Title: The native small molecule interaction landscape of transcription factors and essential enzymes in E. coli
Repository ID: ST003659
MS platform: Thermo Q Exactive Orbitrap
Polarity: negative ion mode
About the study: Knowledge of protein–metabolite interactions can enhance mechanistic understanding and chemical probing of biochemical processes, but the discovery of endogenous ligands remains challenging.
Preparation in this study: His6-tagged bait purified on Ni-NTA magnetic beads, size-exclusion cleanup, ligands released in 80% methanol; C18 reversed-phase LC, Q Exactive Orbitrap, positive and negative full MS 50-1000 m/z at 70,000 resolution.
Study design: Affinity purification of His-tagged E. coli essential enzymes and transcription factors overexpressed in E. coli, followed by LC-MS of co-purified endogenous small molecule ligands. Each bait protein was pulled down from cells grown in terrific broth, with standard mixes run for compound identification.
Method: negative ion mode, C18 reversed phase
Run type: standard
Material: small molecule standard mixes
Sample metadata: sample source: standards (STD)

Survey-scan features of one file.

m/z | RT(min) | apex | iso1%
608.832 | 8.08 | 4.8e4 | -
314.983 | 8.08 | 4.2e4 | -
329.197 | 8.08 | 3.5e4 | -
472.857 | 8.10 | 4.7e4 | -
301.202 | 8.10 | 3.9e4 | -
299.222 | 8.10 | 3.9e4 | -
195.138 | 8.10 | 3.7e4 | -
210.936 | 8.11 | 8.5e4 | -
268.895 | 8.11 | 4.7e4 | -
395.316 | 8.11 | 4.4e4 | -
367.248 | 8.11 | 3.9e4 | -
166.954 | 8.11 | 3.7e4 | -
365.342 | 8.11 | 3.5e4 | -
363.166 | 8.13 | 4.8e4 | -
364.877 | 8.13 | 4.8e4 | -
494.908 | 8.13 | 4.4e4 | -
394.604 | 8.15 | 7.8e4 | -
443.264 | 8.15 | 4.8e4 | -
369.155 | 8.15 | 4.6e4 | -
553.284 | 8.15 | 4.5e4 | -
481.228 | 8.15 | 4.3e4 | -
413.327 | 8.15 | 4.0e4 | -
245.139 | 8.15 | 3.9e4 | -
273.097 | 8.15 | 3.7e4 | -
470.915 | 8.15 | 3.3e4 | -
493.301 | 8.15 | 3.3e4 | -
290.948 | 8.16 | 7.1e4 | -
269.103 | 8.16 | 5.5e4 | -
580.865 | 8.16 | 5.4e4 | -
426.367 | 8.16 | 5.1e4 | -
649.614 | 8.16 | 4.3e4 | -
778.594 | 8.16 | 3.5e4 | -
260.958 | 8.18 | 1.0e5 | -
581.317 | 8.18 | 5.2e4 | -
365.137 | 8.18 | 3.6e4 | -
414.898 | 8.20 | 1.2e5 | -
394.102 | 8.20 | 1.1e5 | -
502.137 | 8.20 | 5.7e4 | -
500.852 | 8.20 | 5.5e4 | -
191.107 | 8.20 | 4.5e4 | -
579.301 | 8.20 | 4.4e4 | -
565.519 | 8.21 | 5.6e4 | -
564.543 | 8.21 | 4.8e4 | -
325.128 | 8.21 | 4.3e4 | -
319.176 | 8.21 | 3.6e4 | -
416.895 | 8.23 | 5.9e4 | -
665.608 | 8.23 | 5.7e4 | -
303.181 | 8.23 | 4.7e4 | -
397.186 | 8.23 | 4.2e4 | -
509.260 | 8.23 | 4.1e4 | -
369.264 | 8.23 | 3.8e4 | -
319.139 | 8.25 | 6.0e4 | -
540.844 | 8.25 | 5.7e4 | -
531.279 | 8.25 | 4.6e4 | -
229.180 | 8.25 | 4.5e4 | -
225.149 | 8.25 | 4.4e4 | -
411.202 | 8.25 | 4.4e4 | -
173.081 | 8.25 | 3.9e4 | -
509.421 | 8.25 | 3.7e4 | -
308.081 | 8.27 | 3.9e4 | -
303.145 | 8.28 | 4.8e4 | -
266.151 | 8.30 | 4.3e4 | -
467.447 | 8.30 | 3.8e4 | -
807.583 | 8.32 | 4.3e4 | -
325.274 | 8.32 | 3.8e4 | -
250.144 | 8.32 | 3.6e4 | -
280.920 | 8.33 | 7.1e4 | -
525.290 | 8.33 | 3.8e4 | -
549.560 | 8.35 | 5.5e4 | -
367.248 | 8.37 | 4.3e4 | -
436.925 | 8.37 | 4.3e4 | -
495.244 | 8.37 | 4.2e4 | -
287.071 | 8.37 | 4.0e4 | -
167.034 | 8.37 | 3.8e4 | -
328.945 | 8.39 | 1.1e5 | -
437.436 | 8.39 | 9.2e4 | -
805.595 | 8.39 | 7.1e4 | -
345.191 | 8.39 | 5.0e4 | -
215.128 | 8.39 | 4.9e4 | -
661.613 | 8.39 | 4.9e4 | -
521.492 | 8.39 | 4.3e4 | -
467.410 | 8.40 | 4.7e4 | -
253.180 | 8.40 | 4.4e4 | -
701.539 | 8.40 | 4.2e4 | -
515.248 | 8.40 | 4.0e4 | -
305.160 | 8.40 | 3.8e4 | -
396.932 | 8.42 | 1.1e5 | -
618.861 | 8.42 | 9.6e4 | -
354.345 | 8.42 | 7.5e4 | -
461.275 | 8.42 | 4.5e4 | -
185.045 | 8.42 | 4.4e4 | -
403.233 | 8.42 | 4.4e4 | -
153.091 | 8.42 | 4.4e4 | -
250.929 | 8.42 | 4.2e4 | -
538.902 | 8.42 | 3.5e4 | -
522.878 | 8.44 | 6.7e4 | -
537.290 | 8.44 | 5.2e4 | -
250.063 | 8.44 | 4.5e4 | -
401.254 | 8.44 | 4.5e4 | -
363.202 | 8.44 | 4.0e4 | -
